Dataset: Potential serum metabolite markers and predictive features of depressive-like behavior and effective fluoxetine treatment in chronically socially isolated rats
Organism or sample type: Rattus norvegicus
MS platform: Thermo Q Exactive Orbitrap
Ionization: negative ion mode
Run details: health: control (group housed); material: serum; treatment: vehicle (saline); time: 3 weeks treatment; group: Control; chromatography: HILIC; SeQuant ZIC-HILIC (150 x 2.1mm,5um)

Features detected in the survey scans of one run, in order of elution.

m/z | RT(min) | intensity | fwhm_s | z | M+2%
89.0278 | 0.25 | 5.9e4 | 43 | - | -
75.0089 | 0.61 | 8.3e4 | 25 | - | -
94.9258 | 0.61 | 5.9e4 | 25 | - | -
96.0099 | 0.61 | 5.7e4 | 18 | - | -
125.9301 | 0.61 | 3.1e4 | 32 | - | -
129.0207 | 0.61 | 1.1e4 | 25 | - | -
73.9707 | 0.73 | 2.8e4 | 25 | - | -
155.8753 | 0.79 | 3.9e4 | 21 | - | -
136.0154 | 0.90 | 3.8e4 | 23 | - | -
209.1189 | 0.96 | 4.9e5 | 17 | - | -
110.9771 | 0.96 | 3.2e5 | 17 | - | -
233.1549 | 0.96 | 2.0e5 | 10 | - | -
183.1034 | 0.96 | 1.9e5 | 20 | - | -
162.9835 | 0.96 | 1.8e5 | 20 | - | -
221.1553 | 0.96 | 3.7e4 | 24 | - | -
171.1036 | 1.01 | 3.2e5 | 13 | - | -
121.0308 | 1.01 | 3.0e5 | 13 | - | -
115.0414 | 1.01 | 2.9e5 | 20 | - | -
351.2177 | 1.01 | 2.6e5 | 20 | - | -
158.0832 | 1.01 | 2.4e5 | 13 | - | -
255.1603 | 1.01 | 2.3e5 | 17 | - | -
231.9320 | 1.01 | 2.2e5 | 17 | - | -
327.2176 | 1.01 | 2.1e5 | 17 | - | -
477.3224 | 1.01 | 1.9e5 | 24 | - | -
179.0718 | 1.01 | 1.8e5 | 17 | - | -
283.1552 | 1.01 | 1.2e5 | 10 | - | -
139.1141 | 1.01 | 1.2e5 | 17 | - | -
152.0364 | 1.01 | 1.1e5 | 10 | - | -
237.1135 | 1.01 | 9.6e4 | 27 | - | -
389.2699 | 1.01 | 8.8e4 | 17 | - | -
155.0725 | 1.01 | 8.3e4 | 27 | - | -
141.0933 | 1.01 | 7.8e4 | 31 | - | -
161.0243 | 1.01 | 6.9e4 | 20 | - | -
885.5501 | 1.07 | 4.9e5 | 10 | 1 | -
87.0094 | 1.07 | 4.9e5 | 13 | - | -
126.9373 | 1.07 | 3.5e5 | 17 | - | -
134.8663 | 1.07 | 3.4e5 | 17 | - | -
103.0412 | 1.07 | 3.4e5 | 13 | - | -
66.0097 | 1.07 | 3.2e5 | 10 | - | -
116.9085 | 1.07 | 2.7e5 | 17 | - | -
118.9055 | 1.07 | 2.7e5 | 17 | - | -
92.0352 | 1.07 | 2.4e5 | 17 | - | -
128.9343 | 1.07 | 2.0e5 | 17 | - | -
96.0100 | 1.07 | 1.8e5 | 10 | - | -
75.0090 | 1.07 | 1.7e5 | 13 | - | -
235.0913 | 1.07 | 1.6e5 | 13 | - | -
136.8644 | 1.07 | 1.3e5 | 17 | - | -
128.0367 | 1.07 | 1.2e5 | 13 | - | -
135.9722 | 1.07 | 1.1e5 | 20 | - | -
204.1246 | 1.12 | 8.7e4 | 14 | - | -
166.0155 | 1.12 | 7.8e4 | 24 | - | -
240.1011 | 1.12 | 5.4e4 | 14 | - | -
119.9483 | 1.12 | 4.5e4 | 14 | - | -
135.8959 | 1.12 | 2.7e4 | 24 | - | -
271.0677 | 1.12 | 1.8e4 | 14 | - | -
250.1299 | 1.12 | 1.7e4 | 14 | - | -
114.9354 | 1.12 | 1.0e4 | 17 | - | -
218.1038 | 1.18 | 3.1e5 | 21 | 1 | -
146.9671 | 1.18 | 1.2e5 | 17 | - | -
420.0986 | 1.18 | 1.1e5 | 14 | - | -
422.0955 | 1.18 | 7.8e4 | 14 | - | -
256.0652 | 1.18 | 7.7e4 | 14 | - | -
281.0989 | 1.18 | 7.6e4 | 21 | - | -
430.1273 | 1.18 | 6.9e4 | 17 | - | -
254.0802 | 1.18 | 4.7e4 | 14 | - | -
298.0865 | 1.18 | 2.5e4 | 17 | - | -
121.0309 | 1.24 | 2.0e5 | 14 | - | -
172.0414 | 1.24 | 9.4e4 | 21 | - | -
447.1175 | 1.24 | 7.1e4 | 14 | - | -
138.0320 | 1.24 | 4.3e4 | 21 | - | -
449.1142 | 1.24 | 2.1e4 | 14 | - | -
103.0409 | 1.30 | 2.9e5 | 14 | - | -
165.0563 | 1.30 | 2.6e5 | 10 | - | -
137.0984 | 1.30 | 1.9e5 | 14 | - | -
116.9300 | 1.30 | 1.9e5 | 31 | - | -
183.1034 | 1.30 | 1.8e5 | 17 | - | -
171.0673 | 1.30 | 1.5e5 | 10 | - | -
215.1296 | 1.30 | 1.1e5 | 17 | - | -
335.2229 | 1.30 | 9.9e4 | 17 | - | -
63.9925 | 1.30 | 3.2e4 | 17 | - | -
118.0173 | 1.30 | 2.0e4 | 17 | - | -
208.0657 | 1.30 | 1.8e4 | 14 | - | -
161.9147 | 1.30 | 1.5e4 | 14 | - | -
391.2854 | 1.36 | 4.8e5 | 14 | - | -
229.1449 | 1.36 | 4.7e5 | 14 | - | -
153.0569 | 1.36 | 4.0e5 | 14 | - | -
233.0127 | 1.36 | 3.5e5 | 20 | 1 | -
225.1139 | 1.36 | 2.2e5 | 14 | - | -
299.2590 | 1.36 | 1.4e5 | 10 | - | -
173.1191 | 1.36 | 8.7e4 | 14 | - | -
122.0261 | 1.36 | 8.0e4 | 14 | - | -
227.1295 | 1.36 | 8.0e4 | 14 | - | -
331.1916 | 1.36 | 6.9e4 | 14 | - | -
281.0124 | 1.36 | 6.2e4 | 10 | - | -
223.0981 | 1.36 | 5.5e4 | 14 | - | -
169.0879 | 1.36 | 5.3e4 | 14 | - | -
83.0255 | 1.41 | 4.2e5 | 10 | - | -
143.0725 | 1.41 | 2.8e5 | 10 | - | -
163.0411 | 1.41 | 2.4e5 | 26 | - | -
199.0983 | 1.41 | 1.7e5 | 10 | - | -
235.0286 | 1.41 | 1.5e5 | 14 | - | -
113.0259 | 1.41 | 1.4e5 | 30 | - | -
125.9302 | 1.41 | 1.3e5 | 27 | - | -
215.0932 | 1.41 | 9.3e4 | 30 | - | -
243.1237 | 1.41 | 7.9e4 | 14 | - | -
134.0008 | 1.41 | 6.9e4 | 14 | - | -
157.0516 | 1.41 | 6.9e4 | 20 | - | -
204.0306 | 1.41 | 6.4e4 | 14 | - | -
265.0718 | 1.41 | 5.9e4 | 17 | - | -
241.1449 | 1.41 | 4.4e4 | 10 | - | -
271.1552 | 1.41 | 3.3e4 | 14 | - | -
239.1294 | 1.41 | 3.2e4 | 14 | - | -
297.1707 | 1.41 | 3.1e4 | 10 | - | -
269.1395 | 1.41 | 2.8e4 | 10 | - | -
349.2021 | 1.41 | 2.1e4 | 14 | - | -
323.1896 | 1.47 | 1.5e5 | 10 | - | -
307.1945 | 1.47 | 8.5e4 | 10 | - | -
159.0673 | 1.52 | 4.7e5 | 13 | - | -
134.8664 | 1.52 | 2.2e5 | 39 | - | -
136.8643 | 1.52 | 1.3e5 | 30 | - | -
79.9553 | 1.52 | 4.7e4 | 29 | - | -
217.0719 | 1.58 | 2.2e5 | 16 | - | -
156.0677 | 1.58 | 2.1e5 | 13 | - | -
212.0028 | 1.58 | 2.1e5 | 16 | - | -
125.0257 | 1.58 | 1.8e5 | 26 | - | -
162.8949 | 1.63 | 1.2e5 | 26 | - | -
160.8979 | 1.63 | 1.1e5 | 26 | - | -
93.0102 | 1.63 | 8.1e4 | 13 | - | -
295.0281 | 1.63 | 5.3e4 | 29 | - | -
314.9735 | 1.68 | 4.2e5 | 16 | - | -
126.9371 | 1.68 | 2.5e5 | 79 | - | -
230.1038 | 1.68 | 2.1e5 | 10 | - | -
89.0301 | 1.68 | 1.8e5 | 36 | - | -
89.0477 | 1.74 | 3.1e5 | 20 | - | -
147.0133 | 1.74 | 2.6e5 | 10 | - | -
245.0491 | 1.74 | 1.9e5 | 13 | - | -
231.0682 | 1.74 | 4.7e4 | 20 | - | -
265.0751 | 1.79 | 3.9e5 | 13 | - | -
329.0699 | 1.79 | 3.7e5 | 13 | - | -
337.0386 | 1.79 | 3.3e5 | 23 | 1 | -
324.0004 | 1.79 | 9.9e4 | 29 | - | -
134.9770 | 1.79 | 4.6e4 | 13 | - | -
389.0910 | 1.85 | 4.5e5 | 13 | - | -
91.0044 | 1.85 | 3.0e5 | 29 | - | -
253.0504 | 1.85 | 2.9e5 | 10 | - | -
188.9504 | 1.85 | 1.6e5 | 36 | - | -
247.0281 | 1.85 | 1.6e5 | 23 | - | -
101.0255 | 1.85 | 1.1e5 | 13 | - | -
221.0126 | 1.85 | 9.4e4 | 23 | - | -
85.0300 | 1.85 | 8.4e4 | 29 | - | -
303.0822 | 1.85 | 8.1e4 | 16 | - | -
250.1119 | 1.85 | 7.8e4 | 13 | - | -
251.0958 | 1.85 | 5.2e4 | 10 | - | -
379.0023 | 1.85 | 2.1e4 | 13 | - | -
161.0466 | 1.90 | 2.5e5 | 16 | - | -
279.0000 | 1.90 | 1.2e5 | 19 | - | -
174.0779 | 1.90 | 8.5e4 | 13 | - | -
157.0127 | 1.90 | 4.9e4 | 20 | - | -
144.9245 | 1.90 | 4.8e4 | 23 | - | -
241.0290 | 1.96 | 3.8e5 | 13 | - | -
302.0257 | 1.96 | 2.6e5 | 13 | - | -
207.0125 | 1.96 | 1.7e5 | 10 | - | -
100.9346 | 1.96 | 1.6e5 | 45 | - | -
231.0333 | 1.96 | 1.5e5 | 16 | - | -
258.0442 | 1.96 | 1.0e5 | 13 | - | -
199.0076 | 1.96 | 1.0e5 | 13 | - | -
273.0436 | 1.96 | 9.4e4 | 13 | - | -
293.0156 | 1.96 | 8.9e4 | 13 | - | -
264.9657 | 1.96 | 7.7e4 | 13 | - | -
159.0307 | 1.96 | 7.5e4 | 16 | - | -
127.0161 | 1.96 | 6.0e4 | 13 | - | -
209.0459 | 1.96 | 5.2e4 | 13 | - | -
162.8401 | 1.96 | 4.8e4 | 43 | - | -
263.0050 | 1.96 | 4.7e4 | 16 | - | -
353.0335 | 1.96 | 3.7e4 | 19 | - | -
248.0962 | 1.96 | 2.0e4 | 13 | - | -
177.0234 | 2.01 | 2.0e5 | 19 | - | -
243.0331 | 2.01 | 1.9e5 | 13 | - | -
99.0096 | 2.01 | 1.6e5 | 13 | - | -
373.1323 | 2.01 | 1.6e5 | 23 | - | -
152.9872 | 2.01 | 1.5e5 | 13 | - | -
192.9817 | 2.01 | 1.3e5 | 13 | - | -
274.0389 | 2.01 | 1.2e5 | 13 | - | -
80.9655 | 2.01 | 5.5e4 | 10 | - | -
264.0910 | 2.01 | 3.2e4 | 16 | - | -
235.0460 | 2.06 | 1.7e5 | 10 | - | -
74.0330 | 2.06 | 1.5e5 | 13 | - | -
119.0247 | 2.06 | 1.4e5 | 13 | - | -
173.0825 | 2.06 | 8.2e4 | 16 | - | -
361.1167 | 2.06 | 6.3e4 | 13 | - | -
201.9976 | 2.06 | 4.8e4 | 10 | - | -
236.0963 | 2.06 | 4.3e4 | 16 | - | -
327.1446 | 2.06 | 3.2e4 | 16 | - | -
280.9202 | 2.06 | 3.0e4 | 10 | - | -
119.9482 | 2.06 | 2.8e4 | 33 | - | -
278.9233 | 2.06 | 1.5e4 | 13 | - | -
858.5227 | 2.06 | 1.5e4 | 49 | - | -
240.9814 | 2.12 | 7.0e4 | 13 | - | -
89.0427 | 2.12 | 3.3e4 | 33 | - | -
886.5532 | 2.12 | 3.2e4 | 49 | - | -
